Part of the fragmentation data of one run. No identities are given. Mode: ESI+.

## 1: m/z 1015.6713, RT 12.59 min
| m/z | rel. int. |
|---|---|
| 104.1066 | 84 |
| 105.1094 | 12 |
| 184.0722 | 21 |
| 251.1315 | 8 |
| 478.3142 | 10 |
| 496.3372 | 153 |
| 497.3293 | 21 |
| 518.3201 | 10 |
| 520.2289 | 8 |
| 520.3391 | 130 |
| 520.3959 | 13 |
| 521.3422 | 17 |
| 522.2527 | 10 |
| 522.3505 | 15 |
| 558.2900 | 7 |
| 599.4258 | 8 |
| 623.4299 | 12 |
| 627.2869 | 7 |
| 1013.9831 | 16 |
| 1015.6677 | 999 |

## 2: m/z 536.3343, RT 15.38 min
| m/z | rel. int. |
|---|---|
| 45.0450 | 104 |
| 59.0615 | 91 |
| 80.9465 | 50 |
| 104.1064 | 177 |
| 122.9344 | 76 |
| 147.0661 | 168 |
| 184.0764 | 230 |
| 199.0306 | 89 |
| 223.0583 | 175 |
| 266.9980 | 102 |
| 281.0518 | 345 |
| 281.2902 | 105 |
| 341.0183 | 174 |
| 341.9421 | 150 |
| 342.0128 | 114 |
| 415.0365 | 153 |
| 500.3031 | 68 |
| 503.1003 | 157 |
| 518.3215 | 999 |
| 518.8046 | 110 |
| 519.3281 | 170 |
| 536.3347 | 61 |

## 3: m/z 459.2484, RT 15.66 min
| m/z | rel. int. |
|---|---|
| 45.0457 | 999 |
| 96.0509 | 144 |
| 119.0854 | 421 |
| 120.9647 | 158 |
| 135.0768 | 93 |
| 165.0864 | 66 |
| 253.2198 | 67 |
| 256.8162 | 167 |
| 341.2209 | 100 |
| 399.2294 | 67 |
| 417.2439 | 26 |

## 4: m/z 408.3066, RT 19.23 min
| m/z | rel. int. |
|---|---|
| 81.0188 | 886 |
| 94.0263 | 126 |
| 95.0322 | 118 |
| 108.0432 | 121 |
| 133.0855 | 40 |
| 134.0701 | 72 |
| 136.0705 | 91 |
| 137.0802 | 37 |
| 150.0841 | 47 |
| 151.0954 | 151 |
| 162.0876 | 52 |
| 164.1029 | 106 |
| 178.1189 | 103 |
| 192.1307 | 83 |
| 195.1240 | 94 |
| 221.1701 | 134 |
| 248.1605 | 65 |
| 250.1778 | 999 |
| 251.1797 | 67 |
| 292.1819 | 44 |
| 362.2935 | 39 |
| 408.3022 | 114 |

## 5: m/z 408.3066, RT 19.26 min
| m/z | rel. int. |
|---|---|
| 81.0182 | 999 |
| 94.0267 | 218 |
| 95.0346 | 52 |
| 109.0477 | 80 |
| 122.0552 | 67 |
| 136.0722 | 57 |
| 137.0810 | 82 |
| 150.0871 | 85 |
| 151.0969 | 45 |
| 164.1037 | 68 |
| 178.1176 | 84 |
| 179.1176 | 47 |
| 192.1367 | 132 |
| 206.1476 | 97 |
| 207.1516 | 76 |
| 221.1727 | 98 |
| 248.1624 | 59 |
| 249.2076 | 59 |
| 250.1760 | 479 |
| 266.1726 | 134 |
| 363.2401 | 33 |
| 408.3018 | 91 |

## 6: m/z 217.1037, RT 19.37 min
| m/z | rel. int. |
|---|---|
| 80.9485 | 519 |
| 80.9855 | 39 |
| 142.1185 | 200 |
| 142.1505 | 25 |
| 217.1018 | 999 |

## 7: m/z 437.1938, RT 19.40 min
| m/z | rel. int. |
|---|---|
| 89.0582 | 98 |
| 206.1581 | 47 |
| 277.1675 | 26 |
| 280.1187 | 34 |
| 281.1653 | 147 |
| 281.2143 | 10 |
| 288.2361 | 27 |
| 295.1985 | 34 |
| 301.0014 | 70 |
| 303.1179 | 8 |
| 337.1652 | 18 |
| 368.3086 | 5 |
| 403.3224 | 20 |
| 420.3383 | 65 |
| 422.4459 | 28 |
| 437.1914 | 999 |

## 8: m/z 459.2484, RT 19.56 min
| m/z | rel. int. |
|---|---|
| 45.0455 | 999 |
| 119.0859 | 119 |
| 137.0574 | 46 |
| 211.0954 | 26 |

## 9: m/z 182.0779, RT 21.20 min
| m/z | rel. int. |
|---|---|
| 83.0849 | 129 |
| 110.0572 | 97 |
| 126.0542 | 591 |
| 135.1022 | 56 |
| 182.0760 | 999 |

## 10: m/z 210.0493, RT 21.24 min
| m/z | rel. int. |
|---|---|
| 95.0852 | 244 |
| 109.1026 | 802 |
| 109.1265 | 92 |
| 109.1438 | 27 |
| 165.1405 | 999 |
| 165.1732 | 121 |

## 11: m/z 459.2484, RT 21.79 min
| m/z | rel. int. |
|---|---|
| 40.9617 | 79 |
| 45.0453 | 999 |
| 45.9873 | 29 |
| 46.0486 | 122 |
| 59.0603 | 145 |
| 81.0710 | 40 |
| 119.0819 | 80 |
| 135.0773 | 52 |
| 153.0535 | 36 |
| 237.1040 | 21 |
| 253.0751 | 22 |
| 297.1582 | 24 |

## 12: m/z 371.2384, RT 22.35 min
| m/z | rel. int. |
|---|---|
| 45.0338 | 98 |
| 45.0460 | 146 |
| 57.0348 | 66 |
| 82.0746 | 51 |
| 88.8625 | 12 |
| 89.0560 | 23 |
| 100.1072 | 29 |
| 114.0873 | 130 |
| 121.1020 | 51 |
| 131.0730 | 6 |
| 133.0845 | 17 |
| 153.0873 | 69 |
| 197.0822 | 47 |
| 199.1406 | 104 |
| 210.1572 | 37 |
| 230.1353 | 13 |
| 262.0802 | 38 |
| 353.0427 | 55 |
| 371.2377 | 999 |

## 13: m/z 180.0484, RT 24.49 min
| m/z | rel. int. |
|---|---|
| 91.9892 | 54 |
| 121.0859 | 999 |
| 162.1279 | 610 |

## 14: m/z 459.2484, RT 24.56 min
| m/z | rel. int. |
|---|---|
| 40.9611 | 76 |
| 45.0457 | 999 |
| 74.0963 | 53 |
| 119.0822 | 31 |
| 135.0786 | 110 |
| 137.0537 | 98 |
| 150.0242 | 125 |
| 211.0912 | 62 |
| 241.1220 | 62 |
| 269.1371 | 31 |
| 311.1320 | 20 |
| 415.2027 | 23 |
| 459.2549 | 29 |

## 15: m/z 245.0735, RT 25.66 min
| m/z | rel. int. |
|---|---|
| 55.0150 | 36 |
| 123.0344 | 75 |
| 143.0269 | 77 |
| 161.0003 | 23 |
| 245.0720 | 999 |

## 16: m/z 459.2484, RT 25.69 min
| m/z | rel. int. |
|---|---|
| 45.0456 | 999 |
| 46.0415 | 86 |
| 89.0586 | 41 |
| 95.0457 | 51 |
| 95.0583 | 32 |
| 119.0847 | 317 |
| 135.0769 | 29 |
| 140.0442 | 22 |
| 197.0777 | 42 |
| 255.1124 | 59 |
| 323.9499 | 24 |
| 359.0427 | 31 |
| 442.7892 | 38 |

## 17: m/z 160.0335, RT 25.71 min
| m/z | rel. int. |
|---|---|
| 72.0816 | 966 |
| 117.0649 | 999 |
| 117.0958 | 77 |

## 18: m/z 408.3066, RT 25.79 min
| m/z | rel. int. |
|---|---|
| 43.0540 | 339 |
| 45.0453 | 354 |
| 81.0175 | 961 |
| 95.0447 | 192 |
| 123.0654 | 328 |
| 133.0837 | 321 |
| 164.1004 | 275 |
| 178.1191 | 377 |
| 179.1232 | 319 |
| 180.1029 | 223 |
| 192.1293 | 216 |
| 195.1173 | 426 |
| 221.1757 | 316 |
| 222.1407 | 134 |
| 236.1522 | 228 |
| 250.1759 | 405 |
| 266.1664 | 224 |
| 278.1702 | 184 |
| 306.1914 | 372 |
| 316.1828 | 121 |
| 356.1128 | 128 |
| 408.3068 | 999 |

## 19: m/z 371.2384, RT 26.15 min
| m/z | rel. int. |
|---|---|
| 45.0344 | 268 |
| 45.0446 | 102 |
| 69.0321 | 32 |
| 89.0591 | 59 |
| 98.0716 | 34 |
| 112.0833 | 38 |
| 120.9820 | 40 |
| 151.0939 | 34 |
| 177.1121 | 19 |
| 179.1083 | 23 |
| 183.0563 | 34 |
| 187.1159 | 12 |
| 197.0824 | 33 |
| 211.0878 | 30 |
| 223.0947 | 25 |
| 239.1216 | 33 |
| 262.0821 | 37 |
| 265.1111 | 54 |
| 271.9412 | 10 |
| 317.1340 | 19 |
| 353.1176 | 55 |
| 371.2382 | 999 |

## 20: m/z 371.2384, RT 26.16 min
| m/z | rel. int. |
|---|---|
| 45.0333 | 60 |
| 59.0588 | 77 |
| 89.0572 | 59 |
| 99.0452 | 15 |
| 120.8340 | 25 |
| 120.9826 | 54 |
| 121.9607 | 50 |
| 123.0412 | 79 |
| 133.0868 | 76 |
| 140.0437 | 62 |
| 181.0732 | 50 |
| 195.0923 | 76 |
| 260.0708 | 19 |
| 282.2715 | 23 |
| 283.1465 | 42 |
| 294.1877 | 18 |
| 343.9405 | 20 |
| 358.0347 | 17 |
| 371.2406 | 999 |

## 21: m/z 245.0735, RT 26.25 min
| m/z | rel. int. |
|---|---|
| 143.0313 | 394 |
| 157.0649 | 409 |
| 164.0782 | 675 |
| 245.0733 | 999 |

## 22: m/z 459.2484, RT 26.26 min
| m/z | rel. int. |
|---|---|
| 45.0452 | 999 |
| 59.0603 | 101 |
| 119.0869 | 234 |
| 137.0597 | 30 |
| 179.1001 | 97 |
| 195.0911 | 96 |
| 214.1492 | 74 |
| 269.1299 | 117 |
| 271.0934 | 35 |
| 275.9092 | 134 |
| 285.2125 | 48 |
| 356.1579 | 66 |
| 415.1996 | 66 |
| 442.3252 | 85 |

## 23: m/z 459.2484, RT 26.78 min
| m/z | rel. int. |
|---|---|
| 45.0451 | 999 |
| 80.9449 | 37 |
| 98.0333 | 43 |
| 99.0420 | 45 |
| 119.0843 | 342 |
| 121.0495 | 158 |
| 135.0774 | 124 |
| 137.0535 | 80 |
| 139.0172 | 30 |
| 255.1204 | 53 |
| 311.1388 | 35 |
| 329.1570 | 154 |
| 441.7955 | 25 |

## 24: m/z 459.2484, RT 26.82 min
| m/z | rel. int. |
|---|---|
| 45.0454 | 999 |
| 46.0485 | 79 |
| 93.0302 | 154 |
| 119.0839 | 280 |
| 133.0872 | 23 |
| 135.0764 | 62 |
| 137.0556 | 51 |
| 164.9928 | 38 |
| 165.0491 | 25 |
| 207.1369 | 27 |
| 231.1343 | 71 |
| 255.1047 | 22 |
| 305.1028 | 84 |
| 329.1580 | 72 |
| 403.1933 | 30 |
| 459.2448 | 31 |

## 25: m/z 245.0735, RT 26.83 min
| m/z | rel. int. |
|---|---|
| 125.0068 | 165 |
| 125.0278 | 122 |
| 245.0735 | 999 |

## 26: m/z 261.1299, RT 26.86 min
| m/z | rel. int. |
|---|---|
| 45.0342 | 999 |
| 55.0563 | 838 |
| 95.0481 | 103 |
| 261.1274 | 462 |

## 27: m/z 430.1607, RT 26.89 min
| m/z | rel. int. |
|---|---|
| 45.0453 | 293 |
| 62.9814 | 122 |
| 71.0130 | 77 |
| 123.0776 | 78 |
| 133.0869 | 89 |
| 133.1288 | 8 |
| 151.0683 | 12 |
| 184.0905 | 24 |
| 185.1472 | 17 |
| 191.1325 | 63 |
| 213.2068 | 106 |
| 219.1022 | 37 |
| 293.1060 | 80 |
| 293.2171 | 45 |
| 311.2884 | 31 |
| 327.9565 | 28 |
| 350.2864 | 29 |
| 412.0529 | 11 |
| 430.1628 | 999 |

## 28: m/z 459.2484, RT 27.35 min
| m/z | rel. int. |
|---|---|
| 45.0457 | 999 |
| 46.0483 | 76 |
| 69.0346 | 44 |
| 89.0587 | 217 |
| 95.0468 | 32 |
| 100.1109 | 108 |
| 108.0460 | 58 |
| 119.0821 | 71 |
| 121.0482 | 26 |
| 123.0355 | 52 |
| 125.0469 | 79 |
| 179.0683 | 154 |
| 212.9692 | 22 |
| 323.2399 | 21 |
| 441.8021 | 58 |

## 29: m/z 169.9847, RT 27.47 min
| m/z | rel. int. |
|---|---|
| 51.9394 | 145 |
| 79.0548 | 640 |
| 98.0960 | 243 |
| 125.1028 | 252 |
| 169.9839 | 999 |

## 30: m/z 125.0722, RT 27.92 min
| m/z | rel. int. |
|---|---|
| 42.0348 | 999 |
| 42.0592 | 35 |
| 43.0190 | 49 |
| 43.0377 | 70 |
| 57.0712 | 42 |
| 67.0178 | 138 |
| 82.0754 | 61 |
| 84.0444 | 479 |
| 91.0553 | 44 |
| 96.0428 | 138 |
| 96.0662 | 52 |
| 125.0690 | 164 |

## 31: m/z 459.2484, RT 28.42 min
| m/z | rel. int. |
|---|---|
| 45.0455 | 999 |
| 45.0705 | 22 |
| 59.0592 | 74 |
| 69.0330 | 193 |
| 111.0407 | 40 |
| 119.0849 | 156 |
| 122.0549 | 69 |
| 123.0395 | 66 |
| 135.0802 | 46 |
| 147.0622 | 96 |
| 211.0901 | 49 |
| 255.1140 | 33 |
| 347.1337 | 70 |
| 347.1762 | 56 |
| 402.1864 | 47 |

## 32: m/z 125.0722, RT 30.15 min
| m/z | rel. int. |
|---|---|
| 41.0397 | 175 |
| 42.0347 | 860 |
| 43.0365 | 150 |
| 55.0377 | 216 |
| 59.0612 | 31 |
| 83.0575 | 219 |
| 84.0433 | 999 |
| 84.0592 | 256 |
| 98.0051 | 202 |
| 125.0703 | 280 |

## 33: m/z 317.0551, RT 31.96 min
| m/z | rel. int. |
|---|---|
| 41.9789 | 13 |
| 44.0503 | 89 |
| 106.0822 | 64 |
| 169.0465 | 30 |
| 199.0623 | 20 |
| 213.0417 | 252 |
| 214.9926 | 10 |
| 228.1934 | 108 |
| 230.9470 | 62 |
| 243.0525 | 125 |
| 271.0479 | 391 |
| 281.1416 | 9 |
| 299.0424 | 343 |
| 300.0450 | 45 |
| 317.0551 | 999 |

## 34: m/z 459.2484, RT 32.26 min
| m/z | rel. int. |
|---|---|
| 45.0345 | 166 |
| 45.0454 | 999 |
| 59.0605 | 129 |
| 69.0340 | 33 |
| 195.0718 | 41 |
| 211.0858 | 25 |
| 271.1158 | 33 |
| 323.8210 | 24 |
| 441.8043 | 69 |
| 442.2015 | 29 |
| 442.7939 | 40 |

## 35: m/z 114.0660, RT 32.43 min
| m/z | rel. int. |
|---|---|
| 42.0331 | 23 |
| 44.0504 | 999 |
| 72.0450 | 120 |
| 86.0722 | 172 |
| 114.0646 | 74 |

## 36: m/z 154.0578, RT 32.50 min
| m/z | rel. int. |
|---|---|
| 56.0489 | 276 |
| 82.0288 | 999 |
| 82.0664 | 48 |
| 137.0519 | 108 |

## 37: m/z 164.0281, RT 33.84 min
| m/z | rel. int. |
|---|---|
| 62.9824 | 999 |
| 92.0541 | 289 |
| 95.0474 | 220 |
| 136.1026 | 593 |
| 148.0876 | 54 |

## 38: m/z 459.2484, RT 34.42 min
| m/z | rel. int. |
|---|---|
| 45.0458 | 999 |
| 73.0286 | 30 |
| 80.0213 | 43 |
| 81.0324 | 39 |
| 89.0606 | 40 |
| 119.0865 | 122 |
| 135.0768 | 30 |
| 137.0569 | 23 |
| 184.0731 | 32 |
| 186.1527 | 54 |
| 219.1694 | 21 |
| 239.1183 | 52 |
| 387.1151 | 21 |
| 411.7248 | 20 |
| 415.2103 | 104 |

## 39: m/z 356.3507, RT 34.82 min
| m/z | rel. int. |
|---|---|
| 45.0442 | 24 |
| 58.0738 | 27 |
| 64.9761 | 122 |
| 111.0391 | 102 |
| 123.0410 | 37 |
| 185.1659 | 81 |
| 198.0066 | 31 |
| 285.8929 | 39 |
| 287.8933 | 31 |
| 288.1693 | 32 |
| 288.2317 | 25 |
| 295.1465 | 60 |
| 312.2764 | 14 |
| 312.3315 | 21 |
| 312.8918 | 63 |
| 314.8995 | 9 |
| 315.1009 | 13 |
| 328.1346 | 18 |
| 329.9261 | 7 |
| 338.3435 | 65 |
| 356.3506 | 999 |

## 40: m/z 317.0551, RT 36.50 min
| m/z | rel. int. |
|---|---|
| 45.0444 | 26 |
| 112.0826 | 31 |
| 132.0017 | 20 |
| 169.0544 | 88 |
| 181.0865 | 16 |
| 202.0263 | 17 |
| 213.0437 | 114 |
| 227.0562 | 85 |
| 230.0428 | 31 |
| 243.0523 | 133 |
| 256.0610 | 15 |
| 257.0390 | 24 |
| 271.0491 | 691 |
| 299.0465 | 84 |
| 317.0539 | 999 |

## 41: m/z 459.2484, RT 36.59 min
| m/z | rel. int. |
|---|---|
| 45.0451 | 999 |
| 60.0514 | 28 |
| 119.0858 | 117 |
| 123.0416 | 41 |
| 133.0842 | 63 |
| 183.0887 | 71 |
| 268.2277 | 20 |
| 281.1330 | 116 |
| 285.0431 | 64 |
| 415.2064 | 47 |
| 441.7982 | 32 |

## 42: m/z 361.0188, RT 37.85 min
| m/z | rel. int. |
|---|---|
| 40.9615 | 124 |
| 40.9933 | 5 |
| 45.0445 | 110 |
| 81.0687 | 33 |
| 115.0737 | 14 |
| 116.0693 | 12 |
| 287.8280 | 45 |
| 343.0693 | 40 |
| 361.0184 | 999 |

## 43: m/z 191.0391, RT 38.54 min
| m/z | rel. int. |
|---|---|
| 91.0539 | 190 |
| 92.0476 | 179 |
| 119.0845 | 297 |
| 191.0392 | 999 |

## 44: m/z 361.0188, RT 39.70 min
| m/z | rel. int. |
|---|---|
| 45.0451 | 140 |
| 59.0585 | 42 |
| 81.0317 | 86 |
| 114.0609 | 122 |
| 116.0685 | 85 |
| 116.0992 | 7 |
| 119.0857 | 50 |
| 241.1201 | 7 |
| 241.8496 | 21 |
| 268.2958 | 112 |
| 268.3365 | 15 |
| 275.0169 | 94 |
| 303.0132 | 109 |
| 316.2380 | 85 |
| 361.0179 | 999 |

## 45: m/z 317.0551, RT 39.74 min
| m/z | rel. int. |
|---|---|
| 45.0456 | 57 |
| 87.9766 | 18 |
| 125.0649 | 27 |
| 135.1143 | 27 |
| 169.0533 | 93 |
| 185.0472 | 20 |
| 195.0333 | 30 |
| 197.0454 | 34 |
| 201.0403 | 19 |
| 204.9584 | 19 |
| 205.9721 | 18 |
| 213.0430 | 217 |
| 227.0585 | 40 |
| 243.0575 | 145 |
| 256.2677 | 16 |
| 271.0496 | 624 |
| 299.0464 | 119 |
| 317.0552 | 999 |

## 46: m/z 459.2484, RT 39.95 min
| m/z | rel. int. |
|---|---|
| 45.0454 | 999 |
| 93.0292 | 81 |
| 119.0837 | 229 |
| 120.0915 | 110 |
| 121.0502 | 80 |
| 133.0827 | 87 |
| 135.0779 | 108 |
| 183.0631 | 43 |
| 223.0873 | 42 |
| 233.0755 | 119 |
| 253.1640 | 40 |
| 281.1305 | 41 |
| 347.1687 | 25 |
| 363.3020 | 70 |
| 367.7951 | 53 |
| 390.8381 | 53 |
| 415.3471 | 20 |

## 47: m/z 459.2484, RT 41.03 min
| m/z | rel. int. |
|---|---|
| 45.0450 | 999 |
| 45.0692 | 21 |
| 46.0459 | 43 |
| 59.0475 | 22 |
| 59.0595 | 47 |
| 119.0849 | 480 |
| 121.0485 | 48 |
| 139.0708 | 101 |
| 167.0281 | 98 |
| 269.1345 | 99 |
| 401.9418 | 70 |
| 413.9619 | 28 |
| 441.8036 | 94 |
| 459.2524 | 59 |

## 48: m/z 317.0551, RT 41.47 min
| m/z | rel. int. |
|---|---|
| 88.0754 | 36 |
| 135.0847 | 42 |
| 169.0555 | 36 |
| 183.0677 | 45 |
| 201.1612 | 49 |
| 213.0445 | 243 |
| 227.0573 | 123 |
| 243.0518 | 46 |
| 255.0549 | 79 |
| 258.0409 | 70 |
| 271.0487 | 999 |
| 299.0427 | 153 |
| 317.0560 | 927 |

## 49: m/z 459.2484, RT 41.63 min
| m/z | rel. int. |
|---|---|
| 45.0453 | 999 |
| 119.0872 | 220 |
| 135.0748 | 109 |
| 175.1100 | 143 |
| 355.1373 | 87 |
| 442.2744 | 73 |
| 442.3175 | 111 |
| 443.7428 | 21 |
| 459.2466 | 98 |

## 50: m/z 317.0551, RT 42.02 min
| m/z | rel. int. |
|---|---|
| 45.0451 | 89 |
| 73.0279 | 25 |
| 110.0651 | 46 |
| 116.0659 | 25 |
| 201.0428 | 26 |
| 213.0439 | 297 |
| 214.0434 | 22 |
| 226.1155 | 52 |
| 227.0567 | 82 |
| 243.0499 | 71 |
| 255.0484 | 23 |
| 256.2511 | 33 |
| 258.0645 | 16 |
| 271.0508 | 707 |
| 289.0541 | 22 |
| 299.0410 | 118 |
| 300.1531 | 19 |
| 317.0558 | 999 |

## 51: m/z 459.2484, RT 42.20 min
| m/z | rel. int. |
|---|---|
| 45.0454 | 999 |
| 74.0965 | 49 |
| 119.0844 | 211 |
| 121.0988 | 57 |
| 126.9450 | 24 |
| 129.0567 | 48 |
| 192.1400 | 145 |
| 228.1874 | 40 |
| 249.1415 | 39 |
| 278.8049 | 63 |
| 327.9126 | 59 |
| 346.9757 | 24 |
| 390.9741 | 96 |
| 441.8091 | 56 |

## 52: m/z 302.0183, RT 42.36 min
| m/z | rel. int. |
|---|---|
| 70.0663 | 190 |
| 111.9841 | 248 |
| 112.0993 | 999 |
| 121.0997 | 191 |
| 127.0080 | 273 |
| 139.9676 | 271 |
| 140.0030 | 170 |
| 141.0197 | 126 |
| 153.0097 | 194 |
| 154.0166 | 212 |
| 156.9781 | 140 |
| 168.0318 | 158 |
| 173.9818 | 163 |
| 176.9172 | 181 |
| 183.9925 | 341 |
| 186.0065 | 264 |
| 199.0135 | 646 |
| 200.0141 | 195 |
| 200.9688 | 233 |
| 225.1792 | 203 |
| 243.0043 | 198 |
| 258.0262 | 133 |

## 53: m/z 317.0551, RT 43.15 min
| m/z | rel. int. |
|---|---|
| 70.0652 | 34 |
| 102.0536 | 52 |
| 169.0530 | 115 |
| 179.1036 | 29 |
| 181.0303 | 32 |
| 183.0658 | 20 |
| 186.0543 | 53 |
| 213.0443 | 484 |
| 214.0462 | 88 |
| 243.0530 | 154 |
| 255.0487 | 37 |
| 258.0342 | 36 |
| 271.0515 | 638 |
| 272.2732 | 24 |
| 299.0384 | 93 |
| 300.0491 | 42 |
| 317.0560 | 999 |

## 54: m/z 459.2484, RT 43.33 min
| m/z | rel. int. |
|---|---|
| 45.0456 | 999 |
| 46.0482 | 87 |
| 59.0494 | 28 |
| 59.0640 | 165 |
| 93.0676 | 23 |
| 119.0866 | 468 |
| 122.0830 | 31 |
| 157.0945 | 77 |
| 186.1562 | 49 |
| 264.9890 | 29 |
| 269.1375 | 145 |
| 281.1359 | 159 |
| 397.2533 | 50 |
| 403.1896 | 153 |
| 441.8046 | 31 |
| 442.8010 | 55 |

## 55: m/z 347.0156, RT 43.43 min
| m/z | rel. int. |
|---|---|
| 43.0557 | 84 |
| 45.0452 | 999 |
| 112.0991 | 158 |
| 113.1068 | 891 |
| 138.9943 | 223 |
| 141.0090 | 169 |
| 155.0242 | 225 |
| 157.0905 | 134 |
| 169.0387 | 215 |
| 187.0073 | 91 |
| 187.0527 | 538 |
| 193.1168 | 148 |
| 197.0317 | 147 |
| 213.0315 | 280 |
| 215.0103 | 278 |
| 215.0373 | 175 |
| 242.0247 | 177 |
| 257.0205 | 174 |
| 259.0336 | 269 |
| 285.0176 | 137 |
| 303.0237 | 633 |
| 347.0168 | 276 |

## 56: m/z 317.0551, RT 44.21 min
| m/z | rel. int. |
|---|---|
| 123.0768 | 20 |
| 169.0519 | 61 |
| 185.0420 | 39 |
| 213.0453 | 117 |
| 227.0564 | 45 |
| 243.0555 | 92 |
| 244.0539 | 50 |
| 255.0621 | 44 |
| 259.0683 | 29 |
| 271.0193 | 32 |
| 271.0482 | 999 |
| 272.0547 | 115 |
| 273.1058 | 28 |
| 299.0352 | 244 |
| 317.0566 | 968 |

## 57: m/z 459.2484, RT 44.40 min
| m/z | rel. int. |
|---|---|
| 45.0456 | 999 |
| 119.0870 | 239 |
| 119.1273 | 25 |
| 121.0528 | 118 |
| 125.1338 | 35 |
| 141.1252 | 55 |
| 153.0945 | 88 |
| 161.1298 | 80 |
| 214.1146 | 80 |
| 251.1204 | 57 |
| 339.3257 | 50 |
| 390.9747 | 91 |
| 397.1071 | 56 |
| 403.2048 | 39 |
| 415.2024 | 112 |

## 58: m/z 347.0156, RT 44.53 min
| m/z | rel. int. |
|---|---|
| 45.0452 | 201 |
| 113.1078 | 999 |
| 141.0126 | 131 |
| 143.0269 | 151 |
| 153.0105 | 318 |
| 171.0159 | 177 |
| 187.0531 | 373 |
| 195.0175 | 112 |
| 196.0292 | 154 |
| 197.1828 | 189 |
| 199.0167 | 151 |
| 201.9443 | 245 |
| 212.0206 | 266 |
| 213.0329 | 195 |
| 215.0406 | 310 |
| 229.9996 | 138 |
| 231.0011 | 151 |
| 252.9946 | 183 |
| 259.0340 | 503 |
| 285.0163 | 348 |
| 303.0220 | 763 |
| 347.0164 | 107 |

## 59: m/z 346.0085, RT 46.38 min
| m/z | rel. int. |
|---|---|
| 95.0468 | 249 |
| 110.9776 | 222 |
| 112.0996 | 877 |
| 113.1072 | 739 |
| 122.0767 | 205 |
| 134.0873 | 213 |
| 141.0090 | 158 |
| 156.0330 | 173 |
| 168.0337 | 969 |
| 171.0166 | 157 |
| 183.9930 | 218 |
| 186.0433 | 312 |
| 187.0501 | 220 |
| 199.0132 | 476 |
| 212.0241 | 358 |
| 214.0370 | 210 |
| 230.0014 | 178 |
| 241.0211 | 248 |
| 243.0057 | 319 |
| 258.0287 | 999 |
| 273.9609 | 180 |
| 303.0275 | 188 |

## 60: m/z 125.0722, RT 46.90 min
| m/z | rel. int. |
|---|---|
| 42.0340 | 269 |
| 84.0436 | 999 |
| 97.0350 | 69 |
| 125.0683 | 135 |

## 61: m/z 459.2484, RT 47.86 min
| m/z | rel. int. |
|---|---|
| 45.0456 | 999 |
| 119.0848 | 121 |
| 123.0412 | 77 |
| 135.0772 | 99 |
| 147.0683 | 52 |
| 177.0933 | 41 |
| 223.0902 | 104 |
| 228.2274 | 77 |
| 242.1722 | 47 |
| 255.1170 | 40 |
| 327.1409 | 39 |
| 347.2191 | 30 |
| 372.2548 | 21 |
| 372.3335 | 54 |
| 459.2427 | 47 |

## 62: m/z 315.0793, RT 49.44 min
| m/z | rel. int. |
|---|---|
| 45.0454 | 93 |
| 102.0897 | 61 |
| 138.0475 | 88 |
| 182.0383 | 74 |
| 225.0847 | 126 |
| 252.1936 | 207 |
| 256.0638 | 122 |
| 257.0754 | 94 |
| 268.7793 | 42 |
| 272.1888 | 108 |
| 315.0761 | 999 |

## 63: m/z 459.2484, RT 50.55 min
| m/z | rel. int. |
|---|---|
| 43.0176 | 58 |
| 45.0458 | 999 |
| 59.0588 | 51 |
| 97.0276 | 85 |
| 119.0839 | 283 |
| 129.0557 | 44 |
| 167.9493 | 29 |
| 211.0917 | 163 |
| 253.1957 | 105 |
| 327.1339 | 22 |
| 329.1559 | 42 |
| 361.0159 | 82 |
| 414.9535 | 71 |
| 415.3429 | 67 |
| 442.7993 | 56 |

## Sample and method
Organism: Homo sapiens
Instrument: 6545 Q-TOF LC/MS
Data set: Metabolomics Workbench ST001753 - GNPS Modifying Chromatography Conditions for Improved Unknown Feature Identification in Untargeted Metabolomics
